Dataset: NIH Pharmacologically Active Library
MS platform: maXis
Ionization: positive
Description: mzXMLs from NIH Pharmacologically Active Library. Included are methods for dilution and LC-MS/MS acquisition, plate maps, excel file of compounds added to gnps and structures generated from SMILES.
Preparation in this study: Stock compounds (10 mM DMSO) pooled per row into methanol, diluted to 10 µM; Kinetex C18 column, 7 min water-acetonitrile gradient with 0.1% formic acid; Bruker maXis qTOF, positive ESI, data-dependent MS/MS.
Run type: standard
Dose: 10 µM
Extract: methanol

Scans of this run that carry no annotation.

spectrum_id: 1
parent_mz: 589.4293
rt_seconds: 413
mass: [589.4252,587.4301,227.1162,313.1859,375.2778,201.0757,586.3668,278.0240,419.8659,456.8658,408.7257,411.2000,484.9317,550.4017,577.6449,173.1593,296.1579,103.0584]
int: [999,141,92,90,86,79,75,73,73,69,68,68,66,66,66,64,64,62]

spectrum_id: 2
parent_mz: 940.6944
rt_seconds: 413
mass: [685.4346,686.4359,687.4446,688.4500,646.0239,547.1241,687.5710,472.9277,217.0795,686.1287,280.1752,664.8152,275.1574,487.1607,676.7535,685.7418]
int: [999,426,180,65,58,51,48,47,44,42,41,41,40,40,40,40]

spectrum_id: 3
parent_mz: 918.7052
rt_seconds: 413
mass: [551.3259,677.9736,789.9825,607.3827,663.4552,495.2705,685.4414,608.3912,565.9642,433.9508,453.9523,658.0037,496.2675,439.2015,545.9513,256.2087,341.9392,916.0822]
int: [999,862,720,580,472,431,409,371,361,358,336,311,295,266,257,254,250,225]

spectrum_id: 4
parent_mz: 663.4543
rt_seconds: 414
mass: [495.2656,439.2028,383.1413,551.3273,496.2684,327.0769,440.2053,384.1445,552.3309,607.3881,328.0825,608.3933,497.2721,251.0457,307.1118,385.1442]
int: [999,728,501,391,276,264,214,195,153,133,72,57,56,54,52,44]

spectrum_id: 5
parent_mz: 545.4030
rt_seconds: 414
mass: [545.4025,133.0866,250.1062,500.4732,430.2432,255.1517,222.0666,253.2858,290.1672,351.2612,309.2325,349.1895,543.4480,409.3296,437.3275,327.7828,425.2091,297.0458]
int: [999,128,110,110,107,105,103,103,99,90,83,83,83,81,81,78,78,76]

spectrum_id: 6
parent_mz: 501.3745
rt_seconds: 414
mass: [501.3730,300.9933,107.0834,130.9530,190.0714,169.1029,353.6601,492.9370,80.0389,145.1045,272.8415,497.0817,298.7771,47.9915,203.1839,133.9606,411.1275,467.2447]
int: [999,105,103,101,101,92,88,88,73,73,73,73,65,61,61,57,54,54]

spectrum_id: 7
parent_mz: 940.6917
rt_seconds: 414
mass: [685.4322,686.4330,686.3544,275.1839,687.4329,431.9003,284.0497,685.5322,278.1800,607.3943,386.4446,685.6083,884.7116,276.1786,279.1502,663.4202,281.1723,277.1726]
int: [999,310,280,246,224,183,175,175,168,168,164,164,164,160,160,160,157,153]

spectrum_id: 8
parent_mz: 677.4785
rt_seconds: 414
mass: [495.2642,551.3279,607.3885,439.2018,677.4771,496.2673,383.1398,440.2057,608.3900,251.0364,552.3312,664.4459,307.1046,663.4452,327.0760,607.0508,384.1423,119.0883]
int: [999,793,577,552,539,324,280,244,132,117,106,98,97,97,91,86,85,79]

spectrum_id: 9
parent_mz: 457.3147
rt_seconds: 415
mass: [161.0232,259.1124,454.4485,250.0589,163.0398,146.0699,359.2401,442.4452,243.1083,236.2037,296.3258,311.1780,250.1124,300.9795,344.0435,232.8965,295.1997,309.0331]
int: [999,872,836,817,781,763,745,745,690,654,654,636,600,563,563,436,418,381]

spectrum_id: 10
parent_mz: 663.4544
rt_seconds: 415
mass: [495.2654,439.2041,383.1414,551.3288,496.2671,327.0779,440.2060,552.3273,384.1454,607.3898,328.0794,251.0466,608.3968,497.2728,307.1112]
int: [999,696,460,457,286,224,214,171,161,125,71,61,60,58,53]

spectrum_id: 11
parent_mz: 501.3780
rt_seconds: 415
mass: [501.3756,306.1707,187.1440,441.9806,171.1069,284.8285,323.2081,417.7562,92.9021,115.1041,498.7249,305.1650,450.4140,137.0675,215.8380,499.3741,140.1440,421.1925]
int: [999,95,92,90,83,82,78,78,77,74,74,69,67,65,65,65,64,64]

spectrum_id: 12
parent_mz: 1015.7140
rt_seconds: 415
mass: [685.4332,686.4387,687.4377,355.2761,175.1370]
int: [999,501,185,60,42]

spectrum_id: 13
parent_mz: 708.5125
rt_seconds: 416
mass: [496.2712,551.3252,495.2638,607.3808,663.4684,439.2025,327.0793,383.1364,440.2048,552.3315,658.9728,384.1497,505.8887,418.3869,175.1236,307.1326,279.0471,608.3896]
int: [999,845,722,546,480,392,307,304,284,250,250,230,223,207,204,192,188,181]

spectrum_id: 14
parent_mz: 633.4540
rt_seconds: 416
mass: [633.4551,599.3770,616.5767,520.7874,597.6477,616.7150,413.9370,587.4157,415.1121,145.8751,167.1082,301.1280,587.2662,631.2420,624.6984,323.2189,338.2792,525.2845]
int: [999,110,102,96,92,92,88,80,78,72,72,72,72,72,70,66,64,64]

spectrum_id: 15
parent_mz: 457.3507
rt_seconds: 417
mass: [457.3499,280.7152,152.1478,162.1363,455.3144,321.1646,276.9531,107.9667,295.1927,389.2785,216.1626,331.2068,205.0976,324.2323,367.9306,390.7052,233.0909,254.1735]
int: [999,131,118,118,113,109,102,98,94,94,89,89,87,87,85,85,83,83]

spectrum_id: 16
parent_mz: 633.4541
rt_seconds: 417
mass: [633.4572,201.1040,115.0763,360.8148,411.3050,443.7983,429.2241,313.2071,521.8325,184.8900,226.9543,119.0839,303.1953,578.9277,416.1386,469.7044,620.3779,630.5720]
int: [999,191,188,166,166,166,163,159,159,152,149,138,138,138,135,128,128,128]

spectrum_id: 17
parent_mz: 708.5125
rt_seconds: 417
mass: [551.3298,607.3881,495.2618,439.2017,608.3905,496.2672,664.4503,552.3309,440.2007,609.3973,201.1153,383.1436,459.7248,468.9542,695.4322,307.1326,365.0995,670.4807]
int: [999,640,619,613,560,477,345,303,289,205,174,174,167,167,167,164,157,157]

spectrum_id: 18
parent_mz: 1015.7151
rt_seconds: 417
mass: [685.4318,355.2752,686.4404,687.4301,353.1661,900.3076,284.9124,607.3842,488.2376,186.1922,355.1063,379.1859,284.2946,398.2276,356.2938,643.4264,676.2514,680.1336]
int: [999,239,213,179,171,139,134,134,131,126,126,126,116,116,113,113,113,113]

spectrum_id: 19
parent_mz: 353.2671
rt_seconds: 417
mass: [165.1278,239.7622,137.1397,326.1524,127.1142,107.0566,111.0953,192.1818,124.9024,224.1475,229.1694,251.1648,159.1295]
int: [999,962,943,943,869,832,795,795,758,666,647,500,222]

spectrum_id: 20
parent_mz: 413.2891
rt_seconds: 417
mass: [147.1167,305.0526,315.3205,295.1860,189.8081,201.1153,378.2177,293.0629,104.0610,251.0162,287.0171,289.8689,192.1239,194.9231,344.1135,212.1433,311.2938,373.2448]
int: [999,935,648,553,531,521,500,489,468,468,468,468,457,446,436,425,425,383]

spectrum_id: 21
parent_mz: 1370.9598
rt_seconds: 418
mass: [663.4504,708.5095,607.3857,664.4598,552.3267,608.3863,495.2617,496.2591,685.4329,551.3256,327.8404,686.4198,523.7893,338.9567,665.4484,535.1790,661.7715,551.4062]
int: [999,662,658,658,632,594,551,414,307,252,248,248,239,230,230,218,218,205]

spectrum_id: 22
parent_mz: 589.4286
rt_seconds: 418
mass: [589.4245,587.4013,534.1757,487.3495,121.0664,340.8758,327.0768,545.3657,442.3278,202.1581,264.9208,452.4648,273.1472,402.1852,442.6794,569.5462,586.3981,96.9958]
int: [999,122,111,104,79,72,69,69,67,65,64,64,58,58,58,58,58,56]

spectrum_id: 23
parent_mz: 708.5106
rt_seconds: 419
mass: [551.3212,495.2584,439.1980,383.1361,497.2688,687.4677,552.3326,607.3878,340.3192,663.4452,440.2094,147.1132,202.9002,368.3735,495.3126,376.3194,608.3730,220.0040]
int: [999,637,555,504,435,435,431,399,275,270,266,257,257,257,252,247,238,225]

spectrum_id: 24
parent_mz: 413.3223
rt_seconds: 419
mass: [413.3234,147.1203,260.1481,268.8322,325.0893,315.0589,366.4127,305.0575,148.1264,133.0957,264.1666,329.0667,289.7570,163.1498,236.0201,253.0102,269.0346,119.0883]
int: [999,401,285,285,285,274,269,263,247,241,241,241,236,230,230,230,230,225]

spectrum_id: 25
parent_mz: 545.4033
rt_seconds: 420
mass: [545.4027,379.3332,542.4507,353.1885,247.1623,342.1926,540.6363,342.2736,447.1715,180.0971,263.1260,469.3680,135.0778,150.0901,506.3900,510.3256,119.0839,383.2506]
int: [999,119,117,105,103,99,99,96,96,94,92,92,87,85,80,76,73,71]

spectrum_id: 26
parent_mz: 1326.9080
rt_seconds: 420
mass: [663.4487,607.3877,551.3228,495.2675,664.4552,608.3933,496.2702,552.3311,609.4012,439.2048,665.4656,359.9420,612.2991,250.1470,608.4784,331.0555,497.2654,440.1888]
int: [999,854,825,720,398,332,309,292,222,190,157,99,96,87,87,85,85,84]

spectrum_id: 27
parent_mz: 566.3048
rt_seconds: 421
mass: [566.2977,325.0844,293.1131,252.0921,563.3803,326.0821,171.0574,143.0547,284.0669,236.0660,318.9069,176.1998,187.1385,283.2954,146.0554,147.0625,315.0201,78.8733]
int: [999,940,810,494,412,330,312,227,223,199,199,196,196,192,189,182,182,179]

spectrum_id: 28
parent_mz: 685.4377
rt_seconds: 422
mass: [685.4344,497.2740]
int: [999,8]

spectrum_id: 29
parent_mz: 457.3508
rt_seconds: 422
mass: [457.3467,237.0516,455.3057,214.0084,252.1846,318.8218,405.0801,429.9540,183.7964,413.1394,382.8143,184.8882,359.0174,120.9853,244.8989,328.1971,372.1458,259.8143]
int: [999,114,110,106,96,87,87,87,83,83,77,75,75,71,69,67,67,66]

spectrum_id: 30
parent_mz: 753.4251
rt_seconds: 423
mass: [686.4354,685.4308,311.2832,647.4384,404.1994,687.4340,751.4932,391.2836,94.0682,685.0993,158.9663,102.0908,720.3565,581.4059,578.3098,423.2862,439.2110,552.7621]
int: [999,893,210,210,200,176,176,170,156,153,150,146,146,143,140,137,137,137]
